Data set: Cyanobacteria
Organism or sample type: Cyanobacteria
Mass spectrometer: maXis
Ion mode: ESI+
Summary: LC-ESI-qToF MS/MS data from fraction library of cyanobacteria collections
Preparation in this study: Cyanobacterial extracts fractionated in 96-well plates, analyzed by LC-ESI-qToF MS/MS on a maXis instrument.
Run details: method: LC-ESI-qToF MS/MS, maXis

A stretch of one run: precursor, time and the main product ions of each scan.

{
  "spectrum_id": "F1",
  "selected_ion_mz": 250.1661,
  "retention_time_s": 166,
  "peak_list": [[117.0690, 80], [135.0782, 74], [147.0782, 66], [150.1251, 69], [151.0580, 100], [173.0548, 68], [188.9926, 81], [213.2698, 76], [214.1629, 80], [232.0383, 92]]
}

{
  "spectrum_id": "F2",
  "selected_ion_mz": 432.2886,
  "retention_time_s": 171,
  "peak_list": [[125.0951, 61], [166.0658, 65], [168.0515, 53], [285.1060, 68], [354.1951, 55], [371.2183, 72], [372.0854, 65], [373.0841, 81], [414.2315, 55], [430.2124, 100]]
}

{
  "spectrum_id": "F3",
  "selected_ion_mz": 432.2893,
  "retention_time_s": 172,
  "peak_list": [[162.0969, 95], [205.0583, 92], [242.9886, 89], [303.1929, 86], [325.2651, 98], [382.2299, 81], [392.7791, 84], [399.1624, 81], [412.2895, 86], [430.1929, 100]]
}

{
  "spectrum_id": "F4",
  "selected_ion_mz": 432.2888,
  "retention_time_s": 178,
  "peak_list": [[135.0895, 19], [238.1370, 21], [294.0701, 17], [337.2519, 23], [363.8708, 17], [368.2210, 19], [369.2228, 18], [413.2936, 17], [430.2025, 100], [432.2941, 21]]
}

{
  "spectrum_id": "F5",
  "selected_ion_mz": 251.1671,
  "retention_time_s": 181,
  "peak_list": [[120.0792, 92], [145.0985, 91], [153.0554, 60], [163.1097, 85], [193.1292, 75], [209.1215, 84], [217.0613, 69], [223.0389, 67], [249.1429, 100], [251.1648, 88]]
}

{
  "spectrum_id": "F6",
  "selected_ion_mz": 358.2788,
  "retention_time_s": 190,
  "peak_list": [[116.0525, 42], [142.1697, 42], [149.0442, 47], [166.0694, 63], [203.1028, 100], [243.1162, 48], [258.1272, 78], [279.1390, 59], [311.1277, 47], [356.1866, 57]]
}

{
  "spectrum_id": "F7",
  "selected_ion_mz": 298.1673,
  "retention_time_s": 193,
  "peak_list": [[139.0219, 100], [175.1474, 66], [296.0997, 85]]
}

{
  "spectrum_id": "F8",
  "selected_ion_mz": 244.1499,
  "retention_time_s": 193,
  "peak_list": [[138.0876, 5], [141.0474, 5], [156.1343, 5], [168.8216, 4], [203.1036, 100], [204.1080, 22], [221.1141, 10], [222.1218, 4], [226.1079, 6], [242.1416, 6]]
}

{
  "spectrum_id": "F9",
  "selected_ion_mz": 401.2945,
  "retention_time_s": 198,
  "peak_list": [[134.0416, 59], [139.1231, 68], [169.0544, 51], [171.0838, 51], [224.0805, 52], [320.1354, 84], [327.1314, 54], [355.1854, 50], [386.1722, 67], [399.2185, 100]]
}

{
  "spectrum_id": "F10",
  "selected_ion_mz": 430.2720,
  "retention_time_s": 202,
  "peak_list": [[254.1086, 25], [269.1841, 26], [271.1299, 26], [349.1474, 33], [375.1805, 25], [397.2209, 25], [412.1886, 26], [414.1864, 23], [426.2395, 28], [428.1902, 100]]
}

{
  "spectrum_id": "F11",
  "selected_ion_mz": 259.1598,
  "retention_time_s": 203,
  "peak_list": [[137.0807, 85], [150.0873, 87], [152.0651, 46], [169.0698, 23], [178.1198, 50], [179.1272, 100], [181.1305, 19], [194.1145, 52], [211.1193, 33], [257.1508, 30]]
}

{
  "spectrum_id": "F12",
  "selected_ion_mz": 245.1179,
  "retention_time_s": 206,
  "peak_list": [[123.0428, 77], [124.0249, 93], [164.9644, 70], [165.0727, 72], [168.0751, 84], [193.1266, 75], [202.9810, 70], [203.1033, 100], [213.0981, 70], [226.1317, 75]]
}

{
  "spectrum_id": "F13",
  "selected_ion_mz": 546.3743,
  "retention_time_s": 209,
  "peak_list": [[170.0389, 51], [234.1221, 54], [272.1249, 50], [277.0959, 55], [282.7091, 50], [398.2266, 90], [445.1321, 53], [448.2098, 100], [543.2472, 51], [544.2668, 68]]
}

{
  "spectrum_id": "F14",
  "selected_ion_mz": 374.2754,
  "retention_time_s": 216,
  "peak_list": [[143.0822, 76], [211.1447, 62], [230.1776, 58], [310.2126, 59], [342.1849, 59], [343.1904, 70], [344.2023, 100], [345.2024, 76], [358.2193, 70], [359.2206, 59]]
}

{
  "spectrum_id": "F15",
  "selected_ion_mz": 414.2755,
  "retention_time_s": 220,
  "peak_list": [[128.0507, 8], [145.0994, 8], [187.0749, 18], [219.0421, 8], [220.0530, 10], [311.1598, 8], [333.1466, 17], [396.1964, 100], [397.1950, 13], [412.2003, 8]]
}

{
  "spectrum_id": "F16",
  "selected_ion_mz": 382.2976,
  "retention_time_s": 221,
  "peak_list": [[163.1150, 68], [170.1091, 66], [172.1136, 71], [175.1501, 69], [183.1133, 71], [215.1542, 77], [248.1661, 65], [249.1923, 71], [288.0378, 75], [302.2236, 100]]
}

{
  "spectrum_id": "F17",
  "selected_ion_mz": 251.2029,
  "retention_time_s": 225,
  "peak_list": [[136.0836, 28], [165.0904, 34], [172.0820, 25], [200.9503, 25], [207.0984, 43], [219.1126, 100], [228.1195, 34], [233.1561, 48], [235.1615, 28], [249.1445, 26]]
}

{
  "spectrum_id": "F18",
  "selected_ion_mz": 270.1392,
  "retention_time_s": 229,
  "peak_list": [[109.0776, 89], [137.0978, 84], [159.0035, 87], [160.0491, 92], [175.1105, 84], [187.0408, 100], [193.1211, 83], [213.1621, 87], [215.1161, 97], [247.0762, 84]]
}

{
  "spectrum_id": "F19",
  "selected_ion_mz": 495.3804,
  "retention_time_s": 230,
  "peak_list": [[235.0997, 72], [241.1069, 16], [253.1090, 31], [267.1233, 91], [270.0918, 18], [285.1362, 100], [289.1262, 18], [289.1650, 15], [303.1458, 56], [492.3187, 20]]
}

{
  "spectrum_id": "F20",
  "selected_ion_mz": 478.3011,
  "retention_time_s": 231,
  "peak_list": [[135.0784, 16], [188.1037, 19], [202.1197, 23], [251.1602, 100], [252.1630, 21], [384.2191, 14], [460.2108, 25], [475.2268, 44], [476.2288, 19], [476.3099, 17]]
}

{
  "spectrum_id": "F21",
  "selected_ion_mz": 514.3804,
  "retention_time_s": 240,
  "peak_list": [[174.0870, 33], [252.0970, 27], [354.2410, 31], [364.2258, 27], [366.2410, 47], [416.2206, 100], [425.6755, 28], [437.1872, 27], [476.7137, 27], [512.2823, 85]]
}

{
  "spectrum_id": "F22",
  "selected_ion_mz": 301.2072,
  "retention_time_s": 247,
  "peak_list": [[145.0674, 52], [181.0830, 54], [193.1196, 71], [207.1760, 54], [222.0133, 58], [223.1083, 100], [237.0622, 52], [240.9864, 90], [261.0313, 54], [287.1400, 75]]
}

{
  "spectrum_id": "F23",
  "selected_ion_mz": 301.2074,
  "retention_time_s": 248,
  "peak_list": [[126.0500, 23], [179.9582, 26], [187.0576, 23], [223.1106, 100], [223.1638, 30], [249.1450, 22], [258.0304, 22], [271.1313, 28], [283.0706, 24], [285.1485, 42]]
}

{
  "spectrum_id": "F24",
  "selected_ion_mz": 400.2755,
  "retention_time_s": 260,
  "peak_list": [[229.0869, 83], [287.1610, 50], [300.1554, 64], [301.1367, 70], [302.1436, 77], [318.1701, 65], [319.1490, 56], [382.1953, 100], [383.2017, 51], [398.2073, 79]]
}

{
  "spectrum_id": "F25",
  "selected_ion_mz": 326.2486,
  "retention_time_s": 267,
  "peak_list": [[105.0701, 83], [139.9053, 61], [166.0647, 77], [184.8264, 62], [211.1526, 83], [219.1031, 62], [251.1636, 100], [287.1572, 86], [304.0560, 65], [309.2413, 64]]
}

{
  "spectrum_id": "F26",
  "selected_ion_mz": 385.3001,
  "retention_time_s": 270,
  "peak_list": [[140.0557, 28], [154.9040, 27], [215.0273, 26], [217.0162, 32], [222.0819, 30], [231.1040, 28], [314.1496, 63], [315.1559, 100], [383.2420, 47], [385.3046, 37]]
}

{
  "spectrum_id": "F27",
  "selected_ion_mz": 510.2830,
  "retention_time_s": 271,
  "peak_list": [[234.0926, 26], [290.1196, 21], [296.1227, 15], [358.2351, 37], [376.2441, 37], [380.2210, 25], [381.2326, 18], [398.2295, 100], [399.2372, 19], [508.1756, 28]]
}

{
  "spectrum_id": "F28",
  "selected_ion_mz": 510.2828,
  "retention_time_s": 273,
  "peak_list": [[234.0913, 37], [290.1255, 12], [358.2367, 51], [359.2410, 13], [376.2471, 24], [377.2501, 12], [380.2146, 13], [398.2307, 100], [399.2333, 29], [492.1768, 17]]
}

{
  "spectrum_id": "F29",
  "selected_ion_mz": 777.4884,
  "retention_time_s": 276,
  "peak_list": [[307.0554, 7], [309.0728, 18], [311.0700, 7], [339.0815, 13], [341.0831, 8], [420.1420, 100], [421.1451, 22], [422.1400, 62], [423.1432, 11], [424.1487, 5]]
}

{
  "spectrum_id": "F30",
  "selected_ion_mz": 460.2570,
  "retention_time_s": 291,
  "peak_list": [[218.0243, 54], [219.0291, 21], [258.0536, 24], [331.0793, 20], [337.2034, 28], [398.2113, 100], [399.2114, 42], [426.2220, 23], [442.2541, 21], [458.2375, 19]]
}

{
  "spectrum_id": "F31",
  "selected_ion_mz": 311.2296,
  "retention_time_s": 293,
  "peak_list": [[113.0210, 90], [136.9754, 85], [157.1356, 73], [159.0824, 70], [240.9811, 80], [275.0139, 75], [293.2153, 80], [294.2350, 85], [307.6669, 72], [309.1856, 100]]
}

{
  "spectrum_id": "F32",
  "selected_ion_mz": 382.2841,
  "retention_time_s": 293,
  "peak_list": [[133.0975, 28], [140.1424, 33], [168.0773, 32], [220.1134, 27], [227.0643, 32], [248.9606, 26], [263.0519, 29], [291.3475, 28], [364.1946, 100], [364.2933, 27]]
}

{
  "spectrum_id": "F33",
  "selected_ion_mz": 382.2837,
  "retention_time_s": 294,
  "peak_list": [[135.0512, 32], [139.1309, 31], [203.0469, 34], [220.0835, 34], [264.1397, 39], [283.2251, 35], [315.1586, 45], [364.1924, 100], [365.1914, 32], [380.2179, 33]]
}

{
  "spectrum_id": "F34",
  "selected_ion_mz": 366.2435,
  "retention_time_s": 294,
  "peak_list": [[105.0694, 11], [120.0905, 8], [141.0576, 7], [143.0487, 16], [263.1493, 10], [284.0986, 35], [287.1637, 7], [331.2116, 11], [363.2365, 60], [364.2365, 100]]
}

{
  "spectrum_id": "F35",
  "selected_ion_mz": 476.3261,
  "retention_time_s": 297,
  "peak_list": [[129.0625, 10], [147.0791, 12], [234.1108, 10], [311.2092, 12], [331.1609, 10], [394.1639, 100], [394.8693, 10], [395.1689, 34], [456.2173, 14], [474.2374, 11]]
}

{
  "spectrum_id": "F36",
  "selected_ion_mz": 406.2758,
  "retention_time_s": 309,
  "peak_list": [[105.0693, 37], [153.0585, 54], [178.0672, 50], [179.0729, 33], [192.0822, 36], [276.1039, 100], [338.1556, 49], [356.1684, 51], [374.1783, 42], [388.1921, 40]]
}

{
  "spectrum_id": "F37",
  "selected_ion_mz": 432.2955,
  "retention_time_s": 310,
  "peak_list": [[129.0665, 9], [162.0343, 9], [215.1073, 9], [398.2203, 9], [401.2366, 19], [414.2104, 16], [415.2495, 8], [425.2467, 8], [430.2014, 13], [430.2372, 100]]
}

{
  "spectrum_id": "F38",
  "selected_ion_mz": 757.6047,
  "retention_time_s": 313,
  "peak_list": [[120.0620, 80], [163.0672, 87], [166.0744, 86], [243.1104, 91], [247.1733, 82], [392.2274, 100], [451.7980, 87], [543.6260, 80], [706.0620, 93], [757.5959, 93]]
}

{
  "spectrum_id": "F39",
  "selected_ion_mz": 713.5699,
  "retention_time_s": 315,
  "peak_list": [[166.0740, 69], [184.8974, 73], [209.0849, 69], [252.1059, 62], [283.1637, 64], [294.1924, 56], [327.2094, 56], [358.2151, 100], [429.2361, 60], [508.3906, 58]]
}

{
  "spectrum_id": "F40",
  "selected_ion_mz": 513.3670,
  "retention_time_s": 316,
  "peak_list": [[183.0348, 68], [217.1097, 62], [246.0973, 59], [400.2287, 80], [401.2232, 87], [402.2373, 100], [411.2280, 58], [511.1952, 80], [511.2585, 70], [511.3062, 82]]
}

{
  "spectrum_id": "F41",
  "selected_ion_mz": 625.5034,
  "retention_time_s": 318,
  "peak_list": [[140.0532, 83], [201.0602, 89], [224.1127, 84], [250.0969, 100], [307.1624, 75], [312.1869, 72], [390.2225, 81], [427.2920, 73], [431.8619, 78], [475.7853, 81]]
}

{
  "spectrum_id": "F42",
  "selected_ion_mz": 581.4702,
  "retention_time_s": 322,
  "peak_list": [[202.1224, 65], [242.2909, 72], [262.1004, 64], [263.1242, 79], [265.1132, 65], [287.1385, 73], [317.2059, 100], [375.2085, 64], [521.7079, 65], [552.2599, 64]]
}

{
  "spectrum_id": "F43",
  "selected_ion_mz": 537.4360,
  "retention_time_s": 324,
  "peak_list": [[132.9887, 100], [156.0786, 53], [241.1401, 56], [286.1886, 61], [337.9947, 56], [445.4150, 51], [470.1677, 60], [486.3125, 56], [517.3447, 54], [535.2721, 55]]
}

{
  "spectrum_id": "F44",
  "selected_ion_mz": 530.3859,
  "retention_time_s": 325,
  "peak_list": [[158.0588, 45], [188.1040, 45], [235.1223, 43], [257.1289, 55], [269.1840, 69], [284.1956, 100], [329.8708, 49], [366.2227, 55], [403.2506, 45], [528.3134, 43]]
}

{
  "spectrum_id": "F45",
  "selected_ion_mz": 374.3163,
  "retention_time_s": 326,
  "peak_list": [[93.0788, 49], [117.0626, 51], [124.9376, 55], [145.0627, 78], [166.0661, 83], [192.0850, 84], [297.0918, 100], [323.2612, 51], [358.2239, 53], [372.1662, 63]]
}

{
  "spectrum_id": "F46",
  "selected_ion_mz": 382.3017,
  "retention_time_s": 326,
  "peak_list": [[278.1526, 26], [314.1349, 18], [323.1946, 23], [339.1956, 25], [341.0587, 100], [341.2103, 23], [342.0631, 86], [343.0603, 27], [364.1958, 19], [366.0857, 20]]
}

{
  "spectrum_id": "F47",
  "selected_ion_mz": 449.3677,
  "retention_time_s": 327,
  "peak_list": [[133.1171, 56], [158.0612, 53], [161.0827, 55], [163.0435, 63], [285.1456, 59], [295.2440, 60], [312.9824, 70], [337.1680, 71], [385.2383, 57], [447.2292, 100]]
}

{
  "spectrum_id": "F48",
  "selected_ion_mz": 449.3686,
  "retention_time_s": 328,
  "peak_list": [[125.0977, 65], [199.0896, 75], [240.1304, 86], [252.1053, 64], [259.1378, 67], [341.2015, 90], [356.1643, 64], [441.2497, 81], [446.2375, 100], [447.2342, 67]]
}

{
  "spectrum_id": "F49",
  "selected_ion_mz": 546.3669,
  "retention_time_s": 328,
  "peak_list": [[113.0582, 43], [193.7820, 36], [204.1445, 49], [242.1483, 32], [253.1142, 36], [380.1986, 45], [398.2109, 100], [399.2084, 34], [482.6939, 34], [544.2625, 76]]
}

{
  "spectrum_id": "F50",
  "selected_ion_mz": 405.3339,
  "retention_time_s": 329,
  "peak_list": [[147.1174, 60], [184.0421, 75], [312.1763, 34], [338.1577, 34], [356.1653, 100], [356.2064, 34], [374.1764, 50], [388.1884, 62], [403.1446, 34], [403.2175, 38]]
}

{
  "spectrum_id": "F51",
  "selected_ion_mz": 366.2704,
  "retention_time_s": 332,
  "peak_list": [[186.9241, 50], [193.1899, 46], [206.0996, 45], [235.1702, 52], [268.1613, 52], [276.2046, 45], [284.1038, 100], [289.2298, 49], [345.2071, 60], [364.6979, 45]]
}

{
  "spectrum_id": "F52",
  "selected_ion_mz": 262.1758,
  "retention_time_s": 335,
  "peak_list": [[116.0525, 24], [117.0546, 10], [131.0883, 6], [170.0724, 6], [172.1143, 100], [174.1095, 9], [188.0246, 6], [197.0339, 6], [232.1190, 6], [237.0351, 6]]
}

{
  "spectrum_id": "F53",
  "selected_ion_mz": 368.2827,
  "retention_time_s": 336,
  "peak_list": [[140.0423, 26], [179.0717, 27], [187.1497, 24], [189.0752, 40], [221.1136, 26], [248.1805, 28], [265.0870, 25], [267.1549, 35], [286.0995, 29], [366.1965, 100]]
}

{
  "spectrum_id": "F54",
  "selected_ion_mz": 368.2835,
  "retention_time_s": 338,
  "peak_list": [[147.1168, 29], [184.0594, 30], [212.1489, 29], [235.1214, 33], [284.1008, 40], [290.1295, 31], [305.0838, 30], [365.1342, 65], [366.1469, 37], [366.2026, 100]]
}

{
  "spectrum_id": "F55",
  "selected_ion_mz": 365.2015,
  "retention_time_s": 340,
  "peak_list": [[226.9488, 97], [298.0342, 70], [302.1330, 74], [312.1208, 75], [347.0918, 90], [356.0595, 100], [363.1620, 77], [363.2171, 78], [363.2455, 78], [365.2065, 98]]
}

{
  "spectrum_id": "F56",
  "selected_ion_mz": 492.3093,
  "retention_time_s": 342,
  "peak_list": [[180.0935, 43], [224.1065, 77], [236.1072, 66], [280.1310, 100], [288.9171, 42], [328.1868, 59], [390.2064, 68], [391.2078, 59], [419.1658, 48], [489.1959, 57]]
}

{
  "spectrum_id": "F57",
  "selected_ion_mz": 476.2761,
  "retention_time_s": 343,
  "peak_list": [[131.0867, 23], [133.0966, 30], [228.1844, 25], [310.2173, 36], [342.2403, 100], [364.2313, 28], [365.2412, 25], [373.7136, 24], [374.2129, 29], [474.3064, 34]]
}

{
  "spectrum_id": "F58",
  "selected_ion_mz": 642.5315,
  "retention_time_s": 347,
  "peak_list": [[288.9146, 12], [310.1795, 100], [311.1817, 33], [312.1840, 9], [313.1909, 10], [326.1536, 16], [354.2413, 9], [355.2242, 81], [356.2236, 30], [425.1561, 7]]
}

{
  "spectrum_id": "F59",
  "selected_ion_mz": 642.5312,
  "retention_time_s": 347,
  "peak_list": [[310.1785, 100], [311.1824, 19], [328.1494, 4], [354.2393, 8], [355.2210, 45], [356.2278, 11], [357.2210, 5], [377.2267, 4]]
}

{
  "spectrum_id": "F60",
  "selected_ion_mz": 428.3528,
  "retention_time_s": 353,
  "peak_list": [[147.1107, 87], [171.0503, 82], [192.0608, 82], [226.9554, 87], [263.0702, 97], [296.7652, 87], [371.1387, 84], [384.1845, 97], [407.0772, 100], [426.2069, 93]]
}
